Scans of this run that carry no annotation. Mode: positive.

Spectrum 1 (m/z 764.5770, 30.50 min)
746.763 100
745.911 32
747.742 27
704.645 17
706.569 14
728.690 13
729.664 11
702.868 9
571.444 7
690.384 6
604.600 6
631.508 6
630.599 6
727.855 5
664.521 5
620.673 5
720.805 5
750.993 4
665.713 4
688.907 4
734.758 4
707.534 4
655.663 4

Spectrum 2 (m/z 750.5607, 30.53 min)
732.681 100
731.709 64
733.618 44
690.560 24
689.722 16
714.805 13
715.755 10
691.544 10
692.755 10
632.488 10
688.597 8
687.680 8
661.107 7
697.533 7
650.217 7
678.726 7
707.734 7
706.926 6
307.259 6
663.568 6
686.785 5
613.550 5
387.221 5
575.617 5
673.846 5
620.533 5
567.379 5
381.472 5

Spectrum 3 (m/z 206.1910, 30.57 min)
188.135 100
189.150 78
178.184 50
150.144 38
164.035 27
162.183 23
171.996 15
110.012 11
147.118 8
84.012 8
148.126 7
160.028 7
123.026 7
149.025 6
122.101 5
136.144 5
108.926 4

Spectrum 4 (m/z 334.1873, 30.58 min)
316.222 100
317.116 29
274.158 14
101.124 12
97.092 12
115.102 9
123.151 8
113.135 8
171.152 8
180.110 7
137.106 7
167.170 6
299.168 6
220.134 6
149.067 6
298.205 5
204.161 5
169.158 5
292.234 5
256.100 5
155.162 5
276.199 5
235.248 4
288.231 4
164.182 4
99.139 4
165.141 4
236.284 4

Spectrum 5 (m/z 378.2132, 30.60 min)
360.246 100
318.299 15
361.201 12
342.264 10
115.140 5
332.311 5
333.352 4
350.362 4
320.367 4
109.097 4

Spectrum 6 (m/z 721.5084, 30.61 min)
703.577 100
702.623 72
661.536 72
704.581 20
685.648 18
660.840 13
665.438 11
647.621 10
591.540 9
686.560 9
684.721 9
675.558 8
659.729 8
663.534 8
643.373 7
677.625 6
658.758 6
633.577 5
645.459 5
676.541 5
664.569 4
632.513 4
662.692 4
535.434 4

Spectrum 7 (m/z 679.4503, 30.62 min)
661.480 100
623.312 56
662.469 24
660.721 18
605.348 10
567.349 8
607.427 7

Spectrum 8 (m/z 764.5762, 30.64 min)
102.128 100
123.117 4

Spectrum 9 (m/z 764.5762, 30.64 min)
746.654 100
745.707 38
747.750 34
728.765 27
729.801 16
704.433 14
706.606 9
690.555 8
727.771 8
718.661 8
720.171 8
652.959 7
633.897 6
634.506 6
705.742 5
736.278 5
530.381 5
703.483 5
665.527 5
659.726 5
701.401 5
676.373 4
627.682 4
429.064 4
410.248 4

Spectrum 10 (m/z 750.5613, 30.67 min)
732.665 100
731.598 69
733.618 37
714.603 20
689.664 15
690.704 13
715.554 12
663.479 10
689.029 9
706.573 9
692.638 9
697.569 9
564.660 7
661.701 7
662.591 6
560.519 6
620.437 6
674.442 6
713.783 6
687.664 5
448.226 5
605.751 5
629.988 5
672.717 4
704.558 4
364.270 4
403.279 4
675.626 4

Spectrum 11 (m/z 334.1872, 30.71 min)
316.151 100
274.267 29
317.150 29
113.113 12
115.087 11
276.207 11
149.113 10
123.039 10
299.287 9
306.289 9
167.106 9
204.217 8
193.916 6
162.142 6
111.124 6
131.131 6
166.102 6
220.243 6
155.202 5
275.197 5
260.319 5
288.296 5
180.217 5
263.210 5
183.078 4
137.132 4
249.238 4
187.130 4

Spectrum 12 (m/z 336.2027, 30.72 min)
318.210 100
319.122 28
276.242 16
300.211 15
278.289 15
123.004 14
164.163 12
317.337 12
115.135 9
222.155 8
137.099 8
290.156 6
109.132 6
262.177 6
277.228 6
97.128 6
308.220 5
275.274 5
294.352 5
301.191 5
293.169 4
236.235 4
237.217 4
182.215 4
101.124 4

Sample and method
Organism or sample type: Homo sapiens
Mass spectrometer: LTQ Orbitrap Velos
Run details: material: cells; strain: HEK293T-ACE2; time: 24 h; treatment: SARS-CoV-2 infection (USA-WA1/2020)
Title: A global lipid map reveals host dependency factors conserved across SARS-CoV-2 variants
